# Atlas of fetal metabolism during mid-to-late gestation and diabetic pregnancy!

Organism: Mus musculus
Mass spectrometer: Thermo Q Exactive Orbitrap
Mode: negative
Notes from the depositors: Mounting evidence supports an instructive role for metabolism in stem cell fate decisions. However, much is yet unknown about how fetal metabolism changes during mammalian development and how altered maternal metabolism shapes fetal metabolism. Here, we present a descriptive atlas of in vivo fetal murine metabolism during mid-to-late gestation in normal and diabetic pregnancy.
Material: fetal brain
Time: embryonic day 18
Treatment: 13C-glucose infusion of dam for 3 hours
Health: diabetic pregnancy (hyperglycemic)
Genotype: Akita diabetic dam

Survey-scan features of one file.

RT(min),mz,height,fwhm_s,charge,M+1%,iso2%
9.23,296.0556,2.7e4,13,-,-,-
9.28,391.0223,1.9e5,16,1,41,-
9.28,484.9856,1.7e5,16,1,39,-
9.28,417.0197,1.4e5,16,1,43,-
9.28,294.0491,1.2e5,19,-,-,-
9.28,135.0108,8.1e4,51,-,-,-
9.28,182.9554,7.5e4,56,-,-,-
9.28,549.0613,7.4e4,13,-,-,-
9.28,295.0523,6.2e4,16,-,-,-
9.28,446.9755,6.0e4,16,-,-,-
9.28,486.9917,5.8e4,13,-,-,-
9.28,336.8862,5.1e4,22,-,-,-
9.28,206.9797,3.9e4,26,-,-,-
9.28,402.9670,3.6e4,29,-,-,-
9.28,418.9723,3.4e4,19,-,-,-
9.28,236.9872,3.0e4,23,-,-,-
9.33,349.0209,9.4e4,25,-,-,-
9.33,497.0535,9.1e4,19,1,44,-
9.33,134.9866,6.9e4,73,-,-,-
9.33,377.0117,6.4e4,22,-,-,-
9.33,419.0259,5.5e4,13,-,-,-
9.33,323.0562,4.5e4,16,-,-,-
9.33,426.9132,3.5e4,13,-,-,-
9.33,206.9340,3.3e4,26,-,-,-
9.38,307.1504,1.6e5,19,1,18,-
9.38,411.9946,1.5e5,16,-,-,-
9.38,132.9974,1.5e5,13,-,-,-
9.38,423.0215,1.3e5,16,-,-,-
9.38,535.0354,1.0e5,19,-,-,-
9.38,346.9467,6.7e4,29,-,-,-
9.38,328.9363,6.5e4,19,-,-,-
9.38,313.1706,5.5e4,19,-,-,-
9.38,390.9536,5.1e4,29,-,-,-
9.38,322.0526,5.1e4,19,-,-,-
9.38,335.1565,4.0e4,19,-,-,-
9.38,304.9813,3.9e4,19,-,-,-
9.38,426.0632,3.5e4,16,-,-,-
9.38,364.9571,2.9e4,19,-,-,-
9.38,180.9509,2.7e4,59,-,-,-
9.44,415.0356,2.0e5,19,1,15,-
9.44,665.2133,1.2e5,29,1,30,-
9.44,183.0293,9.4e4,42,-,-,-
9.44,182.9376,9.2e4,23,-,-,-
9.44,361.0072,9.0e4,13,-,-,-
9.44,182.8991,8.5e4,36,-,-,-
9.44,242.0332,8.4e4,23,-,-,-
9.44,135.0699,7.9e4,29,-,-,-
9.44,134.9880,5.3e4,36,-,-,-
9.44,207.0931,4.7e4,19,-,-,-
9.44,96.9436,4.5e4,26,-,-,-
9.44,185.0265,3.1e4,116,-,-,-
9.44,298.0455,3.1e4,19,-,-,-
9.44,379.0179,3.0e4,23,-,-,-
9.44,196.0634,2.6e4,16,-,-,-
9.44,228.9957,2.5e4,23,-,-,-
9.44,207.0055,2.5e4,23,-,-,-
9.50,571.0662,2.2e5,19,1,13,-
9.50,289.1148,1.6e5,19,1,31,-
9.50,282.0197,1.3e5,19,2,37,-
9.50,723.9097,7.5e4,23,-,-,-
9.50,135.0126,6.6e4,23,-,-,-
9.50,641.9106,3.5e4,20,-,-,-
9.50,166.0649,1.7e4,250,-,-,-
9.50,353.9353,1.7e4,13,-,-,-
9.55,264.4729,2.3e5,23,-,-,-
9.55,500.9707,2.1e5,20,1,10,-
9.55,625.9331,2.0e5,23,1,30,18
9.55,293.9685,1.6e5,23,-,-,-
9.55,252.4900,1.3e5,20,-,-,-
9.55,523.0560,1.0e5,20,-,-,-
9.55,543.9335,8.0e4,23,-,-,-
9.55,570.9617,6.9e4,20,-,-,-
9.55,323.0276,5.1e4,20,-,-,-
9.55,647.9137,4.9e4,23,-,-,-
9.55,609.0863,4.9e4,20,-,-,-
9.55,371.9453,4.7e4,16,-,-,-
9.55,79.9556,4.5e4,29,-,-,-
9.55,707.0634,3.7e4,16,-,-,-
9.55,264.9749,3.1e4,23,-,-,-
9.55,428.0262,2.9e4,20,-,-,-
9.55,312.4632,2.8e4,20,-,-,-
9.55,178.9021,2.8e4,49,-,-,-
9.55,310.9876,2.6e4,30,-,-,-
9.55,392.9023,2.5e4,20,-,-,-
9.55,542.9269,2.1e4,13,-,-,-
9.55,104.0339,2.1e4,16,-,-,-
9.55,158.1256,1.8e4,86,-,-,-
9.60,516.9716,2.0e5,20,2,43,-
9.60,545.9666,7.5e4,23,-,-,-
9.60,276.9801,7.2e4,20,-,-,-
9.60,536.0678,6.6e4,16,-,-,-
9.60,284.9776,6.3e4,20,-,-,-
9.60,565.9597,5.7e4,20,-,-,-
9.60,480.9708,5.7e4,20,-,-,-
9.60,549.9370,5.3e4,36,1,40,-
9.60,460.0263,5.1e4,20,-,-,-
9.60,505.9478,5.1e4,23,-,-,-
9.60,180.5205,4.9e4,20,-,-,-
9.60,465.4750,4.8e4,13,-,-,-
9.60,449.0324,4.7e4,13,-,-,-
9.60,176.0188,4.6e4,20,-,-,-
9.60,528.4568,4.5e4,16,-,-,-
9.60,275.0097,4.4e4,16,-,-,-
9.60,576.9469,4.1e4,16,2,88,-
9.60,506.1137,4.1e4,16,-,-,-
9.60,505.8688,3.9e4,23,-,-,-
9.60,308.9777,3.7e4,16,-,-,-
9.60,505.9557,3.4e4,13,3,97,-
9.60,200.9927,3.3e4,16,-,-,-
9.60,369.9757,3.3e4,13,-,-,-
9.60,442.9740,3.1e4,20,-,-,-
9.60,476.5174,2.7e4,13,-,-,-
9.60,583.9642,2.4e4,16,-,-,-
9.60,196.9902,2.3e4,13,-,-,-
9.60,212.0359,2.1e4,13,-,-,-
9.65,456.0208,1.2e5,13,1,23,-
9.65,182.9551,8.0e4,32,-,-,-
9.65,317.0983,7.9e4,16,-,-,-
9.65,338.9877,7.8e4,20,-,-,-
9.65,135.0231,4.1e4,26,-,-,-
9.65,415.0748,3.1e4,13,-,-,-
9.65,318.9997,2.6e4,17,-,-,-
9.65,349.0532,2.6e4,36,-,-,-
9.65,259.0677,2.5e4,20,-,-,-
9.65,369.9565,2.4e4,16,-,-,-
9.65,388.9647,2.3e4,33,-,-,-
9.71,519.0506,2.0e5,17,1,35,26
9.71,467.0431,1.4e5,20,1,24,-
9.71,766.0169,8.1e4,17,-,-,-
9.71,416.9653,6.8e4,17,-,-,-
9.71,742.0667,5.6e4,20,-,-,-
9.71,360.0088,5.5e4,17,-,-,-
9.71,663.0237,3.6e4,20,-,-,-
9.71,230.9959,3.2e4,23,-,-,-
9.71,313.0343,2.3e4,39,-,-,-
9.71,200.0025,1.9e4,76,-,-,-
9.71,249.1490,1.6e4,62,-,-,-
9.77,263.0351,2.2e5,20,-,-,-
9.77,264.0386,1.2e5,20,-,-,-
9.77,282.0284,7.5e4,26,-,-,-
9.77,393.0067,5.8e4,17,-,-,-
9.77,378.9803,5.8e4,20,-,-,-
9.77,339.0352,5.5e4,36,-,-,-
9.77,160.9608,5.3e4,17,-,-,-
9.77,336.9993,5.1e4,17,-,-,-
9.77,522.0603,4.8e4,13,-,-,-
9.77,787.9893,4.3e4,17,-,-,-
9.77,281.0035,3.8e4,20,-,-,-
9.77,341.1083,3.2e4,26,-,-,-
9.77,260.1245,2.8e4,20,-,-,-
9.77,373.0991,2.8e4,20,-,-,-
9.77,445.0111,2.5e4,23,-,-,-
9.77,220.9824,2.3e4,23,-,-,-
9.77,302.0640,2.1e4,36,-,-,-
9.82,566.1215,1.5e5,16,1,50,-
9.82,569.1317,1.2e5,16,1,13,-
9.82,296.0074,1.1e5,49,-,-,-
9.82,545.1011,1.1e5,17,1,20,-
9.82,407.0522,6.1e4,16,-,-,-
9.82,205.0342,5.7e4,20,-,-,-
9.82,294.0281,2.3e4,23,-,-,-
9.82,618.1083,2.1e4,13,-,-,-
9.82,576.0896,2.1e4,13,-,-,-
9.82,464.5075,1.7e4,13,-,-,-
9.82,129.9989,1.7e4,318,-,-,-
9.82,381.2023,1.3e4,39,-,-,-
9.88,303.2179,6.5e4,26,-,-,-
9.88,200.0552,5.8e4,20,-,-,-
9.88,415.5194,5.8e4,16,-,-,-
9.88,475.0854,5.3e4,23,-,-,-
9.88,810.0784,5.1e4,16,-,-,-
9.88,832.0513,4.9e4,16,-,-,-
9.88,400.8460,3.3e4,20,-,-,-
9.88,155.0442,3.1e4,23,-,-,-
9.88,118.9972,3.0e4,56,-,-,-
9.88,316.0330,2.9e4,23,-,-,-
9.88,443.0966,2.9e4,20,-,-,-
9.88,100.2653,1.3e4,13,-,-,-
9.93,443.0153,1.8e5,20,1,16,20
9.93,495.1092,1.4e5,23,1,20,-
9.93,492.0849,1.3e5,20,-,-,-
9.93,629.1563,9.2e4,16,-,-,-
9.93,545.1484,9.0e4,20,-,-,-
9.93,182.9547,8.5e4,118,-,-,-
9.93,513.1205,7.5e4,23,1,28,-
9.93,130.5331,6.3e4,13,-,-,-
9.93,479.0363,6.2e4,20,-,-,-
9.93,325.0522,6.0e4,20,-,-,-
9.93,705.1492,5.9e4,13,-,-,-
9.93,129.0418,5.3e4,20,-,-,-
9.93,75.7708,4.7e4,20,-,-,-
9.93,727.1324,4.7e4,10,-,-,-
9.93,341.0293,4.5e4,20,-,-,-
9.93,444.1014,4.5e4,20,-,-,-
9.93,121.5181,4.5e4,13,-,-,-
9.93,94.9915,4.4e4,43,-,-,-
9.93,244.0454,4.3e4,20,-,-,-
9.93,108.0365,4.1e4,16,-,-,-
9.93,459.0648,3.7e4,13,-,-,-
9.93,514.1699,3.4e4,16,-,-,-
